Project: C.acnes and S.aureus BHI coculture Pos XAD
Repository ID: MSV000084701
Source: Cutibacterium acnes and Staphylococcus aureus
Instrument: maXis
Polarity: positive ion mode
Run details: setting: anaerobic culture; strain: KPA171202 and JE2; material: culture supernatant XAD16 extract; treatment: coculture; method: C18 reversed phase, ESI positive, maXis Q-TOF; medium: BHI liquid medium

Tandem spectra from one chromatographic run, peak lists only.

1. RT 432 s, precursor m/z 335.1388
• 259.120 | 373
• 257.104 | 448
• 218.080 | 754
• 170.029 | 381
• 143.035 | 461
• 142.031 | 1027
• 131.067 | 1716
• 130.065 | 10000
• 114.035 | 370
• 103.053 | 486

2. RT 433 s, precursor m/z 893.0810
• 411.183 | 1611
• 317.142 | 2142
• 316.185 | 1974
• 292.102 | 3345
• 274.090 | 10000
• 245.115 | 1793
• 230.115 | 6440
• 229.155 | 2048
• 215.137 | 1987
• 204.088 | 4836

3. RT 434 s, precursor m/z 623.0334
• 623.031 | 9356
• 558.016 | 2972
• 541.008 | 1169
• 540.006 | 10000
• 477.988 | 4206
• 475.994 | 2283
• 455.988 | 1951
• 413.975 | 1500
• 393.971 | 2212
• 228.134 | 1442

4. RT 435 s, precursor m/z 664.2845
• 622.028 | 2937
• 528.286 | 487
• 245.115 | 480
• 229.149 | 585
• 215.135 | 707
• 204.101 | 606
• 203.102 | 10000
• 197.128 | 540
• 187.105 | 487
• 136.076 | 6240

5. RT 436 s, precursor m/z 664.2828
• 622.024 | 4143
• 540.003 | 632
• 245.113 | 607
• 230.118 | 668
• 229.154 | 1447
• 226.112 | 644
• 203.103 | 10000
• 183.145 | 579
• 136.074 | 6270
• 120.077 | 766

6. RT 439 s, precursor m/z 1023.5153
• 1023.524 | 10000
• 911.428 | 901
• 594.297 | 908
• 496.278 | 1182
• 383.191 | 1011
• 326.202 | 861
• 301.150 | 963
• 275.100 | 970
• 245.114 | 2377
• 230.116 | 929

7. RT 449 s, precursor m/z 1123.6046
• 780.428 | 4280
• 653.381 | 4749
• 652.372 | 8877
• 583.326 | 5996
• 539.289 | 8472
• 511.290 | 3762
• 472.240 | 5034
• 392.216 | 7095
• 344.180 | 10000
• 295.164 | 6382

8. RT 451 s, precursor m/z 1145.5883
• 1145.598 | 10000
• 663.295 | 620
• 643.340 | 607
• 583.332 | 926
• 542.218 | 704
• 528.262 | 842
• 296.174 | 607
• 261.120 | 679
• 244.135 | 902
• 215.140 | 613

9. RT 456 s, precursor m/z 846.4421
• 528.274 | 1407
• 437.190 | 10000
• 416.220 | 1427
• 415.208 | 5161
• 281.136 | 3364
• 230.115 | 1547
• 147.063 | 1108
• 135.079 | 2400
• 120.089 | 935
• 119.085 | 5469

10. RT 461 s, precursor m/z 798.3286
• 798.331 | 10000
• 575.232 | 641
• 574.212 | 1982
• 528.273 | 697
• 528.197 | 870
• 460.190 | 577
• 459.185 | 2683
• 362.129 | 690
• 244.128 | 595
• 203.105 | 824

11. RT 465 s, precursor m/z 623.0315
• 623.031 | 10000
• 558.015 | 2769
• 540.006 | 8358
• 477.991 | 2636
• 475.994 | 1969
• 455.989 | 1676
• 415.973 | 1044
• 393.973 | 1574
• 351.958 | 991
• 331.954 | 1051

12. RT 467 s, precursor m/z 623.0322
• 623.031 | 10000
• 558.014 | 2670
• 541.010 | 1160
• 540.007 | 8292
• 477.990 | 3984
• 475.994 | 1769
• 455.986 | 1660
• 415.973 | 1294
• 413.974 | 1151
• 393.970 | 2001

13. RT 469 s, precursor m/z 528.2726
• 528.273 | 10000
• 323.202 | 349
• 302.134 | 1364
• 284.123 | 692
• 259.105 | 449
• 244.129 | 352
• 223.060 | 352
• 217.140 | 369
• 156.083 | 342
• 155.081 | 648

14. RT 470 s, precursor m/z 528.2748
• 528.275 | 10000
• 511.258 | 338
• 324.199 | 369
• 302.134 | 1621
• 253.162 | 325
• 198.148 | 404
• 165.104 | 391
• 155.080 | 479
• 130.049 | 579
• 126.089 | 407

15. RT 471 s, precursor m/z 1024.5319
• 653.371 | 2954
• 652.377 | 6802
• 583.325 | 4377
• 540.288 | 2489
• 539.281 | 8232
• 511.292 | 5605
• 392.215 | 7368
• 314.184 | 2563
• 295.164 | 10000
• 245.110 | 5283

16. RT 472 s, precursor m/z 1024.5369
• 653.375 | 1783
• 652.376 | 3838
• 583.326 | 5381
• 540.285 | 2275
• 539.286 | 10000
• 511.292 | 2791
• 392.215 | 6377
• 373.171 | 1985
• 295.163 | 5020
• 245.110 | 4753

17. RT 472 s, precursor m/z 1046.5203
• 1046.522 | 10000
• 849.402 | 383
• 802.407 | 386
• 798.366 | 414
• 652.354 | 390
• 529.264 | 427
• 528.271 | 1100
• 506.282 | 509
• 245.111 | 584
• 229.155 | 1152

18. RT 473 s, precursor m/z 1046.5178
• 1046.519 | 10000
• 917.492 | 372
• 802.388 | 262
• 528.274 | 665
• 524.209 | 230
• 506.301 | 235
• 344.182 | 349
• 245.110 | 444
• 244.125 | 437
• 227.100 | 323

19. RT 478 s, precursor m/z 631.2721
• 283.147 | 626
• 276.116 | 947
• 259.113 | 652
• 258.108 | 1768
• 241.079 | 776
• 240.096 | 706
• 230.099 | 1566
• 229.097 | 10000
• 184.074 | 1892
• 183.091 | 1131

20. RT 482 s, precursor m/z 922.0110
• 922.007 | 10000
• 584.314 | 664
• 530.271 | 1041
• 529.272 | 1188
• 528.271 | 6079
• 438.170 | 1373
• 437.165 | 1682
• 245.113 | 782
• 244.131 | 745
• 229.160 | 716

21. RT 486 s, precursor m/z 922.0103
• 922.022 | 10000
• 789.996 | 827
• 529.271 | 992
• 528.269 | 4016
• 488.279 | 985
• 437.162 | 1647
• 244.125 | 1609
• 230.125 | 752
• 229.160 | 1285
• 217.129 | 775

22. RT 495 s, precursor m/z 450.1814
• 322.127 | 2002
• 321.123 | 10000
• 303.110 | 469
• 276.121 | 497
• 275.116 | 2422
• 259.123 | 1027
• 257.106 | 1754
• 246.108 | 1750
• 245.108 | 4944
• 130.065 | 4055

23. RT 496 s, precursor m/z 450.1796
• 322.125 | 3193
• 321.124 | 10000
• 275.116 | 5078
• 258.114 | 1052
• 257.107 | 3235
• 246.115 | 1384
• 245.107 | 5645
• 232.098 | 1669
• 131.066 | 959
• 130.064 | 6523

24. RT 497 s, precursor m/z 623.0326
• 623.030 | 9602
• 558.017 | 2717
• 541.011 | 1532
• 540.006 | 10000
• 477.990 | 3592
• 475.989 | 2098
• 455.987 | 1803
• 415.971 | 1422
• 393.971 | 2264
• 331.954 | 1407

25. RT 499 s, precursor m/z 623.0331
• 623.032 | 10000
• 558.015 | 3258
• 540.007 | 9079
• 477.989 | 3978
• 475.994 | 1958
• 455.989 | 2262
• 415.971 | 1772
• 413.977 | 1615
• 393.970 | 2192
• 331.955 | 1180

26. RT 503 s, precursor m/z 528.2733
• 528.271 | 10000
• 381.163 | 149
• 307.151 | 159
• 275.089 | 139
• 272.122 | 147
• 229.161 | 241
• 142.047 | 136
• 136.076 | 170
• 133.088 | 149
• 120.087 | 199

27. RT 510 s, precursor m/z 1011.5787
• 531.289 | 446
• 530.274 | 1285
• 529.276 | 2893
• 528.275 | 10000
• 528.209 | 521
• 506.302 | 327
• 411.233 | 330

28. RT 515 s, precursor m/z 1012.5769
• 530.280 | 1263
• 529.276 | 2932
• 528.272 | 10000

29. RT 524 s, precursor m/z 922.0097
• 922.015 | 10000
• 649.238 | 728
• 550.492 | 632
• 530.263 | 1200
• 529.277 | 1104
• 528.271 | 6328
• 483.174 | 1024
• 425.219 | 720
• 229.156 | 624
• 183.151 | 744

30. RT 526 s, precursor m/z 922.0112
• 922.012 | 10000
• 587.552 | 764
• 529.278 | 2191
• 528.271 | 3379
• 467.306 | 587
• 431.210 | 558
• 366.136 | 784
• 337.227 | 905
• 245.114 | 685
• 183.153 | 587

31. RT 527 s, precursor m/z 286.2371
• 178.132 | 603
• 172.990 | 958
• 172.012 | 1433
• 171.013 | 10000
• 170.983 | 603
• 168.099 | 660
• 155.016 | 2484
• 153.003 | 866
• 132.105 | 688
• 110.071 | 1541

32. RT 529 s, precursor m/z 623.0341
• 623.031 | 8738
• 558.016 | 3181
• 541.013 | 1236
• 540.005 | 10000
• 477.988 | 3526
• 475.992 | 2168
• 455.983 | 1624
• 415.972 | 1501
• 413.976 | 1427
• 393.971 | 2441

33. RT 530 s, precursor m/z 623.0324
• 623.031 | 8926
• 558.015 | 3539
• 541.006 | 1406
• 540.006 | 10000
• 477.989 | 4397
• 475.992 | 2255
• 455.986 | 2405
• 415.973 | 1219
• 413.976 | 1470
• 393.971 | 2185

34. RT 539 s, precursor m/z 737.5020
• 737.501 | 10000
• 530.269 | 1038
• 529.277 | 2136
• 528.268 | 6270
• 488.265 | 588
• 427.212 | 551
• 347.190 | 399
• 232.105 | 399
• 229.156 | 658
• 148.001 | 797

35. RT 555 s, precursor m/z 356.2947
• 175.109 | 4238
• 161.098 | 3449
• 149.069 | 3341
• 147.082 | 3205
• 133.070 | 10000
• 120.054 | 3232
• 119.053 | 5054
• 113.044 | 2744
• 101.054 | 3043
• 96.993 | 3287

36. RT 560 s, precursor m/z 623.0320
• 623.034 | 10000
• 558.017 | 3083
• 541.008 | 1320
• 540.004 | 9492
• 477.989 | 3765
• 475.992 | 1939
• 455.986 | 1847
• 415.973 | 1332
• 413.976 | 1292
• 393.968 | 2285

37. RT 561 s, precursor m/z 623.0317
• 623.030 | 9786
• 558.016 | 3146
• 540.006 | 10000
• 477.987 | 3397
• 475.994 | 2043
• 455.986 | 1883
• 415.971 | 1566
• 413.974 | 1598
• 393.969 | 1971
• 331.952 | 1223

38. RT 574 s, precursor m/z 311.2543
• 311.255 | 10000
• 281.192 | 730
• 270.137 | 446
• 268.165 | 950
• 267.074 | 446
• 266.137 | 1635
• 250.116 | 530
• 183.103 | 504
• 179.070 | 517
• 130.065 | 562

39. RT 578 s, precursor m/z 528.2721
• 528.272 | 10000
• 317.060 | 91
• 283.256 | 104
• 257.102 | 95
• 252.096 | 91
• 249.157 | 98
• 243.138 | 105
• 213.083 | 96
• 178.087 | 97
• 177.111 | 122

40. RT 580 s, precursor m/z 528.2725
• 528.272 | 10000
• 407.204 | 122
• 340.144 | 140
• 327.203 | 127
• 303.110 | 126
• 259.113 | 141
• 239.129 | 123
• 177.108 | 146
• 169.055 | 144
• 133.084 | 349

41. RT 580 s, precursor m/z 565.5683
• 565.569 | 359
• 327.337 | 1141
• 312.320 | 378
• 311.315 | 1880
• 310.310 | 9751
• 309.328 | 1289
• 299.306 | 1476
• 283.282 | 2079
• 282.279 | 10000
• 281.296 | 1155

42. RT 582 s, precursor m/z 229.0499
• 186.101 | 626
• 184.094 | 2284
• 183.090 | 10000
• 182.077 | 1063
• 149.070 | 648
• 148.085 | 1327
• 146.056 | 716
• 145.072 | 723
• 124.089 | 686
• 107.058 | 859

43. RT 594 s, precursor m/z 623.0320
• 623.032 | 10000
• 558.016 | 3207
• 540.007 | 9885
• 477.989 | 3336
• 475.994 | 1841
• 455.984 | 2067
• 415.973 | 1148
• 413.972 | 1099
• 393.971 | 2143
• 331.954 | 1347

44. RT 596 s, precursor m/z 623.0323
• 623.033 | 10000
• 558.016 | 2955
• 541.008 | 1421
• 540.005 | 9611
• 477.989 | 3596
• 475.994 | 2250
• 455.990 | 1824
• 415.971 | 1251
• 393.970 | 1823
• 331.951 | 1100

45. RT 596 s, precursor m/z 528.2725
• 528.272 | 10000
• 525.265 | 112
• 315.201 | 109
• 287.816 | 107
• 269.106 | 117
• 252.074 | 113
• 234.012 | 195
• 209.130 | 120
• 139.062 | 107
• 108.015 | 121

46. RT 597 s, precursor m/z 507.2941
• 504.388 | 341
• 490.279 | 794
• 489.278 | 1917
• 488.280 | 4131
• 150.003 | 579
• 149.009 | 333
• 148.003 | 10000

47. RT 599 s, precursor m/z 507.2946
• 490.278 | 694
• 489.282 | 2566
• 488.280 | 6240
• 282.281 | 583
• 150.002 | 767
• 149.006 | 789
• 148.003 | 10000

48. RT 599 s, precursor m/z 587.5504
• 587.548 | 10000
• 530.263 | 489
• 529.278 | 1061
• 528.273 | 3193
• 427.177 | 325
• 409.354 | 265
• 369.301 | 325
• 246.107 | 332
• 183.150 | 258
• 133.085 | 520

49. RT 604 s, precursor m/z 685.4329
• 685.438 | 10000
• 683.346 | 487
• 528.269 | 674
• 508.324 | 370
• 409.248 | 1802
• 215.138 | 1432
• 211.142 | 341
• 209.162 | 641
• 195.111 | 308
• 120.978 | 308

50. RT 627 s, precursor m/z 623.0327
• 623.032 | 8555
• 558.017 | 2836
• 541.010 | 1543
• 540.007 | 10000
• 477.991 | 3190
• 475.993 | 2531
• 455.986 | 1524
• 415.973 | 1558
• 393.969 | 2055
• 331.952 | 1460

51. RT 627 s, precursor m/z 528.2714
• 528.272 | 10000
• 361.144 | 146
• 229.153 | 153
• 200.138 | 153
• 192.076 | 124
• 163.048 | 132
• 149.030 | 126
• 142.061 | 212
• 132.978 | 184
• 116.086 | 137

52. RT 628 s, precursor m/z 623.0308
• 623.029 | 9208
• 558.016 | 3143
• 541.009 | 1349
• 540.005 | 10000
• 477.988 | 3597
• 475.994 | 2147
• 455.989 | 2157
• 413.975 | 1679
• 393.970 | 1557
• 331.954 | 1183

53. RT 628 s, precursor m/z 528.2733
• 528.273 | 10000
• 483.238 | 167
• 429.026 | 156
• 391.185 | 154
• 364.106 | 154
• 299.039 | 163
• 283.127 | 165
• 270.257 | 165
• 241.077 | 161
• 229.154 | 194

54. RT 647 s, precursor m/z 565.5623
• 327.319 | 1032
• 311.305 | 2352
• 310.309 | 8989
• 309.323 | 1183
• 300.309 | 1221
• 299.301 | 1813
• 283.288 | 1541
• 282.279 | 10000
• 281.298 | 1024
• 176.065 | 736

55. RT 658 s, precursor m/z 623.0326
• 623.034 | 7655
• 558.016 | 2900
• 540.005 | 10000
• 478.986 | 1086
• 477.983 | 3657
• 475.990 | 2617
• 455.984 | 1599
• 415.968 | 1302
• 393.969 | 1732
• 331.953 | 1581

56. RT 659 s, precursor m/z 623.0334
• 623.032 | 8425
• 558.019 | 3779
• 541.007 | 1432
• 540.007 | 10000
• 477.989 | 2599
• 475.994 | 2523
• 455.989 | 2029
• 415.969 | 1529
• 413.977 | 1786
• 393.972 | 2583

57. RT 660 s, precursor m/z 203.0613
• 203.065 | 10000
• 188.043 | 1028
• 170.085 | 704
• 163.097 | 745
• 163.028 | 1125
• 160.084 | 1109
• 159.096 | 1255
• 144.087 | 664
• 136.022 | 793
• 131.063 | 656

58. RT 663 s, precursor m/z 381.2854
• 381.284 | 10000
• 337.237 | 1014
• 336.230 | 5244
• 291.169 | 7617
• 236.123 | 1857
• 234.109 | 4006
• 225.160 | 1021
• 176.064 | 1109
• 126.091 | 1170
• 112.070 | 1102

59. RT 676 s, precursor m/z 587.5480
• 587.548 | 10000
• 530.268 | 544
• 530.144 | 380
• 529.272 | 568
• 528.267 | 1958
• 394.174 | 471
• 306.066 | 409
• 247.130 | 481
• 177.051 | 549
• 126.105 | 395

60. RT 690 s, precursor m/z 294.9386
• 293.208 | 1271
• 254.280 | 1152
• 250.161 | 2549
• 249.159 | 10000
• 247.140 | 1705
• 221.164 | 1626
• 201.100 | 1002
• 167.115 | 876
• 164.992 | 2052
• 158.966 | 1050

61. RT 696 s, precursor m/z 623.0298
• 623.032 | 10000
• 558.017 | 2853
• 540.008 | 9303
• 477.993 | 2673
• 475.997 | 2460
• 455.989 | 1731
• 415.974 | 1558
• 393.967 | 1619
• 353.960 | 1640
• 269.935 | 1812

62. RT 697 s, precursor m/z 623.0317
• 623.027 | 8199
• 558.020 | 1678
• 541.003 | 1280
• 540.002 | 10000
• 477.987 | 5183
• 475.993 | 2086
• 455.984 | 1919
• 413.971 | 3498
• 393.972 | 2709
• 331.955 | 2867

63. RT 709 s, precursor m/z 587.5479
• 587.554 | 10000
• 528.276 | 1615
• 528.237 | 827
• 519.285 | 518
• 391.215 | 634
• 304.084 | 518
• 278.049 | 533
• 155.011 | 541
• 135.004 | 541
• 132.990 | 572

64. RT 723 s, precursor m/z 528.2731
• 528.272 | 10000
• 395.101 | 550
• 325.079 | 557
• 282.906 | 507
• 269.108 | 514
• 162.049 | 680
• 132.990 | 557

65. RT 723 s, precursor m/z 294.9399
• 251.171 | 738
• 250.154 | 1985
• 249.159 | 10000
• 249.130 | 1764
• 248.149 | 1214
• 221.166 | 1977
• 216.006 | 992
• 164.993 | 985
• 138.073 | 869
• 137.054 | 1066

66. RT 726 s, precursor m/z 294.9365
• 293.168 | 1322
• 293.132 | 666
• 250.161 | 1713
• 249.158 | 10000
• 227.026 | 734
• 221.161 | 2251
• 137.077 | 1175
• 125.072 | 1763

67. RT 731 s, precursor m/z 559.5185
• 559.515 | 10000
• 541.209 | 422
• 431.165 | 441
• 385.055 | 454
• 249.104 | 510
• 221.046 | 750
• 188.071 | 422
• 177.050 | 605
• 135.000 | 617

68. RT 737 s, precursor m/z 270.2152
• 226.141 | 6904
• 226.110 | 1359
• 225.158 | 10000
• 224.128 | 1174
• 207.145 | 2524
• 169.085 | 3464
• 168.099 | 5513
• 167.116 | 2451
• 140.106 | 1672
• 126.092 | 1383

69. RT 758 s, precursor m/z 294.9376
• 293.171 | 807
• 250.162 | 1832
• 249.160 | 10000
• 248.149 | 1510
• 247.979 | 988
• 247.138 | 816
• 221.168 | 1861
• 193.116 | 826
• 180.964 | 798
• 158.959 | 779

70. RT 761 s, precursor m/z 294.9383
• 293.104 | 1275
• 251.165 | 1005
• 251.033 | 2039
• 250.164 | 2473
• 249.158 | 10000
• 248.149 | 1923
• 193.137 | 976
• 137.072 | 1198
• 131.006 | 1140
• 125.069 | 1700

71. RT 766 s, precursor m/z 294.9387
• 293.180 | 972
• 251.159 | 957
• 250.166 | 1842
• 249.161 | 10000
• 221.166 | 1763
• 193.136 | 1516
• 164.996 | 1262
• 158.969 | 1080
• 137.072 | 1494
• 125.069 | 1886

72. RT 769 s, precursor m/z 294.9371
• 293.200 | 690
• 251.169 | 865
• 250.156 | 1414
• 249.159 | 10000
• 248.144 | 1041
• 237.104 | 892
• 221.165 | 2725
• 193.131 | 764
• 164.989 | 757
• 131.006 | 818

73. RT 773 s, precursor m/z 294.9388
• 251.136 | 851
• 249.159 | 10000
• 247.147 | 1030
• 221.166 | 3081
• 216.007 | 1448
• 193.133 | 746
• 164.993 | 858
• 158.964 | 1105
• 131.007 | 1321
• 125.070 | 911

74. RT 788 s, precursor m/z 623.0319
• 623.032 | 9819
• 558.018 | 2945
• 541.012 | 1255
• 540.006 | 10000
• 477.992 | 3353
• 475.996 | 2099
• 455.989 | 1607
• 413.976 | 1285
• 393.969 | 2199
• 331.955 | 1277

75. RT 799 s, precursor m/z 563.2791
• 542.268 | 1185
• 541.268 | 2100
• 540.264 | 10000
• 523.262 | 2693
• 522.258 | 9717
• 504.236 | 2341
• 244.126 | 1145
• 175.111 | 656
• 167.117 | 714
• 147.076 | 645

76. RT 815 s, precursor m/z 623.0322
• 623.032 | 8863
• 558.016 | 3351
• 540.007 | 10000
• 477.989 | 4026
• 475.994 | 2315
• 455.988 | 2154
• 415.970 | 1286
• 413.977 | 1466
• 393.970 | 2294
• 331.953 | 1397

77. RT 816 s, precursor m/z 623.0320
• 623.032 | 9390
• 558.017 | 3484
• 540.007 | 10000
• 477.989 | 3799
• 475.996 | 2480
• 455.987 | 2261
• 415.973 | 1651
• 413.977 | 1744
• 393.969 | 2471
• 331.953 | 1268
